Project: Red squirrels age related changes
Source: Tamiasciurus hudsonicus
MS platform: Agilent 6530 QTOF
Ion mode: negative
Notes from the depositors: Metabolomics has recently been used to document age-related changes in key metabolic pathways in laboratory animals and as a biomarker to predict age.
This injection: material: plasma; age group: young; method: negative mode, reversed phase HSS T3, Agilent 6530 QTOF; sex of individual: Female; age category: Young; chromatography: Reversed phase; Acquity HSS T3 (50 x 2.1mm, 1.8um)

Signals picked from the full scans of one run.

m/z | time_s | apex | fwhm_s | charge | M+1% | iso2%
836.543 | 1321 | 2.2e3 | 3 | 1 | 56 | 25
134.864 | 1321 | 1.9e3 | 16 | - | - | -
173.926 | 1322 | 5.3e3 | 6 | - | - | -
384.228 | 1322 | 3.3e3 | 2 | - | - | -
379.265 | 1322 | 2.8e3 | 7 | - | - | -
856.571 | 1322 | 2.3e3 | 3 | - | - | -
119.036 | 1322 | 7.6e3 | 6 | 1 | 7 | -
314.120 | 1322 | 7.4e3 | 3 | 1 | 28 | -
544.267 | 1322 | 6.3e3 | 3 | 1 | 27 | -
361.239 | 1322 | 6.2e3 | 6 | 1 | 26 | 17
466.296 | 1322 | 2.7e3 | 4 | - | - | -
529.312 | 1322 | 2.3e3 | 5 | - | - | -
598.250 | 1322 | 2.1e3 | 4 | - | - | -
179.056 | 1322 | 2.1e3 | 10 | - | - | -
589.545 | 1322 | 2.0e3 | 3 | - | - | -
880.569 | 1322 | 1.9e3 | 4 | 1 | 59 | 21
860.538 | 1322 | 1.8e3 | 6 | - | - | -
479.313 | 1322 | 1.7e3 | 6 | - | - | -
359.222 | 1322 | 1.5e3 | 3 | - | - | -
393.274 | 1322 | 1.5e3 | 8 | - | - | -
215.032 | 1322 | 1.5e3 | 10 | - | - | -
159.946 | 1322 | 1.5e3 | 5 | - | - | -
534.241 | 1322 | 1.4e3 | 4 | - | - | -
213.186 | 1322 | 1.4e3 | 2 | - | - | -
225.061 | 1322 | 1.3e3 | 11 | - | - | -
151.040 | 1322 | 1.3e3 | 3 | - | - | -
192.929 | 1322 | 1.2e3 | 11 | - | - | -
381.260 | 1323 | 6.5e3 | 6 | 1 | 23 | -
594.305 | 1323 | 5.5e3 | 4 | 1 | 36 | -
373.237 | 1323 | 5.4e3 | 4 | 1 | 24 | -
129.936 | 1323 | 4.5e3 | 7 | - | - | -
957.595 | 1323 | 3.4e3 | 3 | 1 | 44 | 25
660.263 | 1323 | 2.8e3 | 4 | 1 | 45 | -
327.252 | 1323 | 2.5e3 | 3 | - | - | -
724.302 | 1323 | 2.1e3 | 4 | 1 | 37 | -
217.951 | 1323 | 1.4e3 | 5 | - | - | -
714.268 | 1323 | 1.3e3 | 6 | - | - | -
718.282 | 1323 | 1.3e3 | 3 | 1 | 67 | -
155.004 | 1323 | 1.2e3 | 3 | - | - | -
380.258 | 1323 | 6.2e3 | 5 | - | - | -
460.364 | 1323 | 5.6e3 | 3 | 1 | 30 | -
450.334 | 1323 | 4.3e3 | 3 | - | - | -
602.301 | 1323 | 3.0e3 | 3 | 1 | 36 | 50
674.273 | 1323 | 3.0e3 | 4 | 1 | 40 | 18
646.290 | 1323 | 2.9e3 | 4 | 1 | 36 | 43
397.259 | 1323 | 2.8e3 | 2 | - | - | -
584.280 | 1323 | 2.3e3 | 4 | - | - | -
981.593 | 1323 | 2.1e3 | 3 | 1 | 62 | -
128.950 | 1323 | 2.1e3 | 12 | - | - | -
452.331 | 1323 | 1.9e3 | 3 | - | - | -
132.942 | 1323 | 1.7e3 | 13 | - | - | -
977.561 | 1323 | 1.5e3 | 2 | - | - | -
165.894 | 1323 | 1.4e3 | 9 | - | - | -
576.204 | 1323 | 1.4e3 | 4 | 1 | 59 | -
115.956 | 1323 | 1.3e3 | 6 | - | - | -
161.045 | 1323 | 1.2e3 | 6 | - | - | -
347.258 | 1324 | 4.3e3 | 3 | 1 | 29 | -
163.897 | 1324 | 3.6e3 | 11 | - | - | -
438.263 | 1324 | 3.2e3 | 3 | - | - | -
467.315 | 1324 | 3.0e3 | 4 | 1 | 34 | -
119.908 | 1324 | 2.9e3 | 10 | - | - | -
498.318 | 1324 | 2.7e3 | 4 | - | - | -
98.939 | 1324 | 1.9e3 | 7 | - | - | -
568.269 | 1324 | 5.4e3 | 4 | 1 | 40 | -
600.208 | 1324 | 2.4e3 | 3 | 1 | 37 | -
180.973 | 1324 | 1.4e3 | 5 | - | - | -
121.904 | 1324 | 1.2e3 | 7 | - | - | -
242.943 | 1325 | 1.3e3 | 4 | - | - | -
552.327 | 1325 | 5.0e3 | 3 | 1 | 35 | -
407.286 | 1325 | 3.3e3 | 5 | 1 | 32 | -
465.317 | 1325 | 1.3e3 | 3 | - | - | -
322.178 | 1326 | 7.8e3 | 4 | - | - | -
309.174 | 1326 | 7.4e3 | 12 | 1 | 18 | 70
335.221 | 1326 | 5.0e3 | 2 | 1 | 23 | -
174.955 | 1326 | 4.6e3 | 11 | - | - | -
279.163 | 1326 | 3.6e3 | 6 | - | - | -
333.218 | 1326 | 2.4e3 | 5 | - | - | -
389.162 | 1326 | 2.1e3 | 4 | - | - | -
435.311 | 1326 | 5.8e3 | 3 | 1 | 25 | -
351.253 | 1326 | 4.1e3 | 3 | 1 | 24 | -
321.334 | 1326 | 1.4e3 | 3 | - | - | -
622.291 | 1327 | 5.8e3 | 2 | 1 | 33 | -
700.307 | 1327 | 5.6e3 | 2 | - | - | -
832.567 | 1327 | 3.1e3 | 3 | - | - | -
269.212 | 1327 | 2.9e3 | 3 | - | - | -
365.232 | 1327 | 2.8e3 | 4 | - | - | -
694.290 | 1327 | 2.4e3 | 3 | - | - | -
816.573 | 1327 | 2.4e3 | 3 | 1 | 54 | -
690.278 | 1327 | 2.1e3 | 3 | - | - | -
712.262 | 1327 | 1.5e3 | 2 | - | - | -
426.172 | 1327 | 1.4e3 | 3 | - | - | -
636.260 | 1327 | 6.6e3 | 3 | - | - | -
868.573 | 1327 | 4.3e3 | 3 | - | - | -
840.509 | 1327 | 4.1e3 | 3 | 1 | 45 | -
790.528 | 1327 | 2.9e3 | 2 | - | - | -
281.174 | 1327 | 2.1e3 | 2 | - | - | -
225.185 | 1327 | 1.4e3 | 6 | - | - | -
227.201 | 1328 | 6.0e3 | 3 | 1 | 16 | -
213.186 | 1328 | 5.1e3 | 3 | 1 | 13 | -
447.192 | 1328 | 2.5e3 | 2 | - | - | -
401.288 | 1328 | 2.0e3 | 4 | 1 | 37 | -
791.519 | 1328 | 1.4e3 | 3 | - | - | -
699.436 | 1328 | 1.3e3 | 2 | - | - | -
732.514 | 1328 | 1.3e3 | 2 | - | - | -
701.448 | 1328 | 7.9e3 | 2 | 1 | 38 | 43
382.182 | 1328 | 3.8e3 | 5 | - | - | -
386.198 | 1329 | 4.0e3 | 4 | - | - | -
653.442 | 1329 | 2.0e3 | 3 | - | - | -
399.188 | 1329 | 3.0e3 | 5 | - | - | -
652.437 | 1329 | 1.8e3 | 3 | - | - | -
866.591 | 1329 | 1.3e3 | 3 | - | - | -
337.233 | 1330 | 4.7e3 | 5 | - | - | -
798.524 | 1330 | 2.0e3 | 3 | - | - | -
405.264 | 1330 | 1.6e3 | 3 | - | - | -
602.302 | 1330 | 1.5e3 | 4 | - | - | -
467.331 | 1330 | 1.4e3 | 3 | - | - | -
977.564 | 1330 | 3.1e3 | 3 | 1 | 58 | -
528.310 | 1330 | 3.1e3 | 6 | 1 | 34 | -
479.304 | 1330 | 3.0e3 | 4 | - | - | -
526.293 | 1330 | 2.9e3 | 5 | - | - | -
953.567 | 1330 | 2.6e3 | 3 | 1 | 64 | -
279.232 | 1330 | 2.2e3 | 4 | 1 | 20 | -
674.277 | 1330 | 1.6e3 | 7 | 1 | 47 | -
576.204 | 1331 | 2.1e3 | 4 | 1 | 45 | -
544.269 | 1331 | 4.7e3 | 3 | 1 | 42 | -
568.269 | 1331 | 3.6e3 | 2 | 1 | 43 | -
295.228 | 1331 | 2.0e3 | 3 | - | - | -
249.182 | 1331 | 1.7e3 | 3 | - | - | -
490.297 | 1331 | 1.6e3 | 3 | - | - | -
441.317 | 1331 | 1.2e3 | 3 | - | - | -
480.311 | 1332 | 6.4e3 | 4 | 1 | 33 | 10
626.277 | 1332 | 4.5e3 | 4 | 1 | 47 | -
225.186 | 1332 | 1.9e3 | 3 | - | - | -
421.294 | 1332 | 1.5e3 | 4 | - | - | -
491.306 | 1332 | 1.3e3 | 3 | - | - | -
365.267 | 1332 | 4.3e3 | 2 | - | - | -
846.584 | 1332 | 1.9e3 | 4 | 1 | 54 | -
255.232 | 1332 | 1.5e3 | 3 | - | - | -
946.634 | 1332 | 1.5e3 | 3 | - | - | -
397.292 | 1333 | 4.5e3 | 2 | - | - | -
844.573 | 1333 | 3.4e3 | 3 | 1 | 57 | -
870.583 | 1333 | 2.8e3 | 4 | 1 | 57 | 24
366.269 | 1333 | 2.3e3 | 2 | - | - | -
129.936 | 1333 | 2.0e3 | 8 | - | - | -
817.513 | 1333 | 1.7e3 | 4 | - | - | -
387.231 | 1333 | 1.4e3 | 3 | - | - | -
600.287 | 1333 | 1.3e3 | 5 | - | - | -
599.304 | 1333 | 1.2e3 | 3 | - | - | -
305.248 | 1333 | 3.8e3 | 3 | - | - | -
868.569 | 1333 | 3.7e3 | 3 | 1 | 52 | -
894.585 | 1333 | 2.3e3 | 4 | 1 | 62 | -
620.320 | 1333 | 1.7e3 | 5 | - | - | -
435.307 | 1333 | 1.7e3 | 7 | - | - | -
546.319 | 1333 | 1.5e3 | 3 | - | - | -
464.285 | 1333 | 1.2e3 | 5 | - | - | -
213.185 | 1334 | 7.0e3 | 3 | 1 | 19 | -
257.212 | 1334 | 4.8e3 | 3 | 1 | 17 | -
331.263 | 1334 | 3.5e3 | 3 | 1 | 24 | -
622.290 | 1334 | 3.3e3 | 4 | 1 | 33 | 48
700.304 | 1334 | 3.0e3 | 5 | 1 | 37 | -
281.174 | 1334 | 2.3e3 | 4 | - | - | -
163.897 | 1334 | 2.3e3 | 6 | - | - | -
136.992 | 1334 | 1.5e3 | 5 | - | - | -
690.273 | 1334 | 1.4e3 | 3 | 1 | 34 | -
319.159 | 1334 | 2.5e3 | 6 | - | - | -
342.113 | 1334 | 1.8e3 | 3 | - | - | -
98.939 | 1334 | 1.4e3 | 7 | - | - | -
455.264 | 1334 | 1.2e3 | 7 | - | - | -
658.335 | 1335 | 3.5e3 | 3 | 1 | 43 | -
279.164 | 1335 | 3.4e3 | 6 | 1 | 18 | -
119.908 | 1335 | 2.0e3 | 6 | - | - | -
117.928 | 1335 | 1.6e3 | 6 | - | - | -
882.586 | 1335 | 5.8e3 | 3 | 1 | 50 | 22
275.169 | 1335 | 4.1e3 | 5 | - | - | -
369.240 | 1335 | 3.2e3 | 3 | - | - | -
134.892 | 1335 | 3.1e3 | 5 | - | - | -
908.601 | 1335 | 3.0e3 | 4 | - | - | -
174.955 | 1335 | 3.0e3 | 6 | - | - | -
389.163 | 1335 | 2.8e3 | 6 | - | - | -
128.949 | 1335 | 2.4e3 | 5 | - | - | -
648.302 | 1335 | 1.6e3 | 3 | - | - | -
136.892 | 1335 | 1.5e3 | 5 | - | - | -
864.550 | 1335 | 1.3e3 | 6 | - | - | -
387.245 | 1335 | 1.2e3 | 2 | - | - | -
399.232 | 1336 | 6.7e3 | 4 | - | - | -
502.295 | 1336 | 6.6e3 | 4 | 1 | 33 | -
381.260 | 1336 | 5.3e3 | 5 | 1 | 30 | -
285.208 | 1336 | 3.3e3 | 3 | - | - | -
863.560 | 1336 | 2.8e3 | 8 | - | - | -
401.230 | 1336 | 2.6e3 | 3 | - | - | -
463.183 | 1336 | 1.5e3 | 3 | - | - | -
333.221 | 1336 | 7.0e3 | 3 | 1 | 26 | -
397.170 | 1336 | 2.8e3 | 3 | 1 | 42 | -
355.202 | 1336 | 2.3e3 | 3 | - | - | -
343.246 | 1336 | 1.9e3 | 4 | - | - | -
411.306 | 1336 | 1.9e3 | 4 | - | - | -
880.572 | 1336 | 1.7e3 | 3 | 1 | 65 | -
435.147 | 1336 | 1.3e3 | 2 | - | - | -
614.346 | 1337 | 6.1e3 | 3 | 1 | 40 | -
519.261 | 1337 | 5.7e3 | 2 | 1 | 37 | -
